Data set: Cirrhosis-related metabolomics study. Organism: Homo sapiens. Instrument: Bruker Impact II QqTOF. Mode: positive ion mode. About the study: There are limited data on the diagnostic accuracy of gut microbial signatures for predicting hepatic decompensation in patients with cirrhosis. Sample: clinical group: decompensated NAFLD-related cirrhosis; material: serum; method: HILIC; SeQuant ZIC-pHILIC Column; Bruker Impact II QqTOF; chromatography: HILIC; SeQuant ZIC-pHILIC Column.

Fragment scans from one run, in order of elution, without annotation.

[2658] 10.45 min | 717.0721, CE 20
ms2:
  340.047: 100
  342.044: 60
  338.050: 56
  448.052: 49
  501.055: 36
  446.054: 30
  179.040: 30
  503.051: 28
  393.051: 28
  395.048: 27
  450.049: 27
  499.059: 21
  344.041: 18
  177.043: 15

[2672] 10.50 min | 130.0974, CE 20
ms2:
  84.044: 100
  74.023: 46
  70.065: 17
  87.055: 12
  116.035: 5
  70.029: 4
  85.047: 4

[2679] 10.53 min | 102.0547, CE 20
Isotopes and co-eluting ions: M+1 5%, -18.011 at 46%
ms2:
  84.045: 100

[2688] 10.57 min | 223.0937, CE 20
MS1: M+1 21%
ms2:
  85.028: 100

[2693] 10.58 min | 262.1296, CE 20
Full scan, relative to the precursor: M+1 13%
ms2:
  262.128: 100

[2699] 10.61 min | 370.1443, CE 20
ms2:
  148.059: 100

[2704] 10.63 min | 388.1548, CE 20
ms2:
  148.060: 100
  223.091: 84
  144.065: 23

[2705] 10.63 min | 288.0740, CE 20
ms2:
  106.050: 100
  126.021: 86
  168.032: 33

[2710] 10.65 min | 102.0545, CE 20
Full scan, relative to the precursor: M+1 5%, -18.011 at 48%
ms2:
  84.044: 100

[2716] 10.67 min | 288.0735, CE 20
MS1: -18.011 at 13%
ms2:
  126.021: 100
  106.050: 62
  168.032: 44
  85.028: 38
  138.021: 20
  270.063: 16
  252.055: 16
  288.073: 14
  97.028: 12

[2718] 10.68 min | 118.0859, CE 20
ms2:
  118.087: 100
  70.065: 54

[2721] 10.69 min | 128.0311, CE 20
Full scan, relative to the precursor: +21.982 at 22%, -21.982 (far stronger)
ms2:
  84.044: 100

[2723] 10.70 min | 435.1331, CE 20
ms2:
  288.075: 100
  126.021: 57
  332.037: 51

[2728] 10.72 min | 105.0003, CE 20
ms2:
  104.107: 100

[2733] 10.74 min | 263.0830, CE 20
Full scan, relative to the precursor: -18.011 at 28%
ms2:
  203.052: 100

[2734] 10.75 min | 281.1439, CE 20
ms2:
  262.128: 100
  216.123: 44
  244.118: 28
  72.081: 28
  118.086: 22
  263.131: 17
  198.112: 16
  84.081: 14
  97.029: 11
  130.086: 10
  114.092: 10
  234.134: 10
  85.028: 9
  161.067: 9

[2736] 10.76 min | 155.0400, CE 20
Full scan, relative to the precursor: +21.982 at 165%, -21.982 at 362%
ms2:
  110.071: 100

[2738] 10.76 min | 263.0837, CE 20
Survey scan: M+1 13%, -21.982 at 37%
ms2:
  203.052: 100

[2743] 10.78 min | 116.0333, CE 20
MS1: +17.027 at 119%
ms2:
  70.066: 100

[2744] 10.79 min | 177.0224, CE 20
ms2:
  70.065: 100
  113.071: 46
  159.076: 43
  118.086: 42
  115.087: 9

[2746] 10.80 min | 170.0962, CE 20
ms2:
  124.087: 100
  83.060: 19
  96.068: 17
  109.076: 17
  97.076: 7
  125.089: 6
  81.045: 5
  125.072: 4
  95.061: 4
  68.049: 3

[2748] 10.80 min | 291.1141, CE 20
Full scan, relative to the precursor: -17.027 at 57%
ms2:
  276.144: 100
  230.138: 48
  86.096: 32
  258.132: 24

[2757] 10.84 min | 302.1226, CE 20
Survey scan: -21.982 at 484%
ms2:
  302.119: 100

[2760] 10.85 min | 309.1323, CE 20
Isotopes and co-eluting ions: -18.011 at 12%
ms2:
  130.049: 100
  273.108: 79
  291.118: 67
  292.102: 65
  97.029: 61
  225.086: 44
  309.129: 38
  84.044: 34
  208.060: 29
  276.089: 27

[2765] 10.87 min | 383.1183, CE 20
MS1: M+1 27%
ms2:
  203.052: 100

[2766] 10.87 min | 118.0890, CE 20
ms2:
  118.086: 100

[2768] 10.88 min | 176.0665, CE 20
ms2:
  118.086: 100
  70.065: 75
  176.065: 38
  74.023: 30
  88.039: 29
  113.071: 28
  159.076: 27

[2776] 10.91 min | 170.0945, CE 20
ms2:
  124.086: 100
  96.068: 16
  83.060: 16
  109.076: 15
  170.092: 15
  97.076: 6
  125.090: 5
  68.049: 3
  125.070: 3
  81.045: 3

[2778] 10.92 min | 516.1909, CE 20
ms2:
  249.072: 100
  516.191: 94

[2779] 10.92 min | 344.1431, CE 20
ms2:
  326.123: 100
  308.113: 33

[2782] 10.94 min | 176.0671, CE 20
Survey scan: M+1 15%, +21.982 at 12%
ms2:
  118.086: 100
  70.065: 52
  88.039: 35
  176.066: 34
  113.070: 33
  74.023: 26

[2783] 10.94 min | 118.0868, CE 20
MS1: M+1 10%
ms2:
  118.085: 100

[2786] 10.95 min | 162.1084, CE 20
ms2:
  162.112: 100
  103.039: 48

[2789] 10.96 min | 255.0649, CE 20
ms2:
  84.044: 100

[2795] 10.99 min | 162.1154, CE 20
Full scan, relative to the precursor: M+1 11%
ms2:
  162.112: 100
  85.027: 47
  103.039: 40

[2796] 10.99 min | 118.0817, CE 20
ms2:
  118.086: 100

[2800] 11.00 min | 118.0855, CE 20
ms2:
  118.086: 100

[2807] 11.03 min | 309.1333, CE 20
ms2:
  273.108: 100
  130.049: 94
  291.118: 85
  97.028: 61
  208.060: 46
  292.102: 33
  309.129: 32
  225.086: 29
  84.044: 25
  81.033: 21
  294.099: 21
  142.050: 20
  127.039: 19
  147.076: 18

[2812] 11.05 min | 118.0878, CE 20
ms2:
  118.086: 100

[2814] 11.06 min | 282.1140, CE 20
ms2:
  262.128: 100
  216.123: 37
  72.081: 33
  244.117: 30
  118.086: 25
  263.130: 23
  198.111: 16
  87.030: 16
  264.106: 15
  84.080: 15
  130.086: 15

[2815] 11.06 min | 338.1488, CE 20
ms2:
  320.144: 100
  237.086: 70
  254.112: 53
  303.118: 50
  113.071: 37

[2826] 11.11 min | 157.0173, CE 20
ms2:
  98.975: 100
  110.071: 65
  116.987: 31

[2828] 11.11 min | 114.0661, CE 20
ms2:
  70.066: 100

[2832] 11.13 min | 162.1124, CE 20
ms2:
  162.112: 100
  85.028: 44

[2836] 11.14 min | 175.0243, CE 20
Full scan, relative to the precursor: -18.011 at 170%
ms2:
  118.087: 100
  70.065: 69

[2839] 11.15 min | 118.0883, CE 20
ms2:
  118.086: 100
  72.080: 50

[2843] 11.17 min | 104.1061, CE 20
ms2:
  104.107: 100

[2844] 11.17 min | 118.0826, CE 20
ms2:
  118.086: 100

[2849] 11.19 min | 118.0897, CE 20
ms2:
  118.086: 100

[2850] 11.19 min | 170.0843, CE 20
ms2:
  124.086: 100
  96.068: 26
  83.060: 20
  109.076: 19
  97.075: 9
  125.089: 7
  81.044: 5
  125.072: 5
  68.049: 4

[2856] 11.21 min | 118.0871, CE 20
ms2:
  118.086: 100

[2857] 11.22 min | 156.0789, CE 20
ms2:
  110.071: 100
  98.975: 60

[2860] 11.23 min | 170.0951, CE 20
ms2:
  124.087: 100
  83.060: 20
  109.076: 16
  170.092: 15
  96.068: 14
  125.089: 13
  97.075: 11
  81.044: 3

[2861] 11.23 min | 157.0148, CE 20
ms2:
  110.071: 100
  98.975: 81
  116.985: 32

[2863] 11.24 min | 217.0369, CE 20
ms2:
  98.975: 100
  116.986: 30

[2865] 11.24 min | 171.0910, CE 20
ms2:
  124.087: 100
  96.068: 21
  83.060: 16
  109.076: 14
  97.075: 10
  125.090: 6
  68.050: 4
  81.045: 4
  125.071: 3

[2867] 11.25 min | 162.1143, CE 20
ms2:
  162.111: 100

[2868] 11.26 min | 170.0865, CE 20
ms2:
  124.087: 100
  83.060: 22
  96.068: 20
  109.076: 20
  125.090: 9
  97.076: 8
  81.045: 5

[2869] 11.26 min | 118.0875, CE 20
ms2:
  118.087: 100

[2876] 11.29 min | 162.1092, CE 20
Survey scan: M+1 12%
ms2:
  162.112: 100

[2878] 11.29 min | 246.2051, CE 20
ms2:
  246.205: 100
  88.076: 19

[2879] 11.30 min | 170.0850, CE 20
ms2:
  124.087: 100
  96.068: 23
  83.060: 21
  109.076: 20
  97.076: 9
  125.090: 8
  125.070: 6
  81.045: 4
  68.049: 3

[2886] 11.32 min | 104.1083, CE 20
ms2:
  104.107: 100

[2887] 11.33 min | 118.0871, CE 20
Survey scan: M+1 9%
ms2:
  118.086: 100

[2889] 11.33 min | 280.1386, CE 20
ms2:
  262.129: 100
  216.124: 62
  98.975: 46

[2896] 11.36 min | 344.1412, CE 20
ms2:
  326.123: 100

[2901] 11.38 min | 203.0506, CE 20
ms2:
  85.028: 100

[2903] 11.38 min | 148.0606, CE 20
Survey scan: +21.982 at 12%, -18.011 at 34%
ms2:
  84.045: 100

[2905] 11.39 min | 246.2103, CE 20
ms2:
  88.076: 100

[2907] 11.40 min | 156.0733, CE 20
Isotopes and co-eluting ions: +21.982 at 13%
ms2:
  110.071: 100
  98.975: 24
  83.060: 19
  156.076: 12
  95.060: 12
  93.044: 10

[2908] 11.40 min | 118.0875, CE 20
ms2:
  118.086: 100

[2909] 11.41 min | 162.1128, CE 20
ms2:
  162.112: 100
  103.040: 43

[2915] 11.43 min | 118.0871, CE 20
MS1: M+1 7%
ms2:
  118.086: 100

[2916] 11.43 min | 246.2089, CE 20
ms2:
  246.206: 100
  88.075: 22

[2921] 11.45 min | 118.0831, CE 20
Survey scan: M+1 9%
ms2:
  118.086: 100

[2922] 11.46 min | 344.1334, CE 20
ms2:
  326.123: 100

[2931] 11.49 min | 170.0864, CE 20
ms2:
  124.086: 100
  96.069: 21
  83.061: 19
  109.076: 15
  125.089: 8
  97.076: 7
  68.049: 5
  125.071: 4
  81.045: 4

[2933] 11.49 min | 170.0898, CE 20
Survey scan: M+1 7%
ms2:
  124.087: 100
  83.060: 22
  170.092: 16
  96.068: 16
  109.075: 13
  97.077: 7
  125.089: 6
  68.049: 3
  95.061: 3

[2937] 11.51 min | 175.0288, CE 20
ms2:
  118.086: 100
  70.066: 95

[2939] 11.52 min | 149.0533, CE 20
ms2:
  84.045: 100

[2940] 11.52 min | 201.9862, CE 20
ms2:
  85.028: 100

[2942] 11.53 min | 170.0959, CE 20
ms2:
  124.087: 100
  96.068: 21
  83.060: 18
  109.076: 14
  97.076: 9
  125.089: 6
  81.044: 5

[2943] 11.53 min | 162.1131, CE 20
ms2:
  162.110: 100

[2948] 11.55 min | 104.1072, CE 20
ms2:
  104.108: 100

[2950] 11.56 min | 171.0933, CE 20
ms2:
  124.087: 100
  96.068: 20
  83.061: 17
  109.076: 17
  125.089: 7
  97.076: 7
  125.070: 5
  81.045: 4
  68.050: 4

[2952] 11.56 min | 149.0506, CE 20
ms2:
  84.044: 100

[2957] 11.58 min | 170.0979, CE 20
ms2:
  124.087: 100
  96.068: 20
  83.060: 19
  109.076: 16
  97.075: 7
  125.089: 6
  81.045: 3

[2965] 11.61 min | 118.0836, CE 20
ms2:
  118.086: 100

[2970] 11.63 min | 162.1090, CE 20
ms2:
  162.112: 100

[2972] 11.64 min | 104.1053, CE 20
ms2:
  104.107: 100

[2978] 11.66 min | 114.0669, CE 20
ms2:
  70.065: 100
